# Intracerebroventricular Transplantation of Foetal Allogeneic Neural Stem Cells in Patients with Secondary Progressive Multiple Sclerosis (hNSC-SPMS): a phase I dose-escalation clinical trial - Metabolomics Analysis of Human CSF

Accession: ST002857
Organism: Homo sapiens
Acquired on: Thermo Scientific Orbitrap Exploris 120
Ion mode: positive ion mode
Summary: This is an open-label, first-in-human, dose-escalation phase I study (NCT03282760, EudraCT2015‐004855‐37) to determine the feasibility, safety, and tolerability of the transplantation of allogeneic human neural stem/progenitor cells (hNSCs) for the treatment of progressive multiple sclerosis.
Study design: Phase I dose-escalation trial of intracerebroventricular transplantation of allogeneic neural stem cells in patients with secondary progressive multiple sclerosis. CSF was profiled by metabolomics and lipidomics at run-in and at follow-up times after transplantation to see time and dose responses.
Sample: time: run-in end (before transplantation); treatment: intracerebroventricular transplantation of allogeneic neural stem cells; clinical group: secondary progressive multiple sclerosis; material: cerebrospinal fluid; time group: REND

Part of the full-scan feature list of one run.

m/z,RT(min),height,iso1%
181.0859,2.04,1.2e5,-
384.8266,2.04,8.1e4,-
834.6546,2.04,5.6e4,-
480.1574,2.04,5.2e4,-
496.3400,2.04,6.1e5,25
705.5921,2.04,1.9e5,-
798.5381,2.04,1.7e5,63
546.3559,2.04,1.4e5,-
258.1700,2.04,1.3e5,-
518.3218,2.04,1.2e5,-
432.2577,2.04,1.0e5,-
820.6220,2.04,9.8e4,-
271.1515,2.04,8.8e4,-
811.5450,2.04,8.6e4,-
153.1274,2.04,8.6e4,-
820.5304,2.04,7.6e4,-
732.5545,2.05,8.8e5,49
731.6075,2.05,6.1e5,-
811.6694,2.05,5.8e5,-
813.6854,2.05,4.1e5,48
769.5941,2.05,4.0e5,-
191.1278,2.05,2.3e5,-
799.5445,2.05,2.3e5,89
227.2006,2.05,2.2e5,-
746.6070,2.05,1.9e5,-
101.0599,2.05,1.6e5,-
785.5298,2.05,1.4e5,128
291.1566,2.05,8.0e4,-
279.1569,2.05,7.1e4,-
783.1873,2.05,7.1e4,-
282.2792,2.05,6.6e4,-
224.0633,2.05,5.1e4,-
703.5754,2.05,5.8e5,42
795.6097,2.05,3.8e5,68
813.6211,2.05,3.4e5,34
415.0524,2.05,3.3e5,34
357.0492,2.05,3.0e5,-
742.5753,2.05,2.3e5,-
397.3329,2.05,1.8e5,50
688.1621,2.05,1.7e5,-
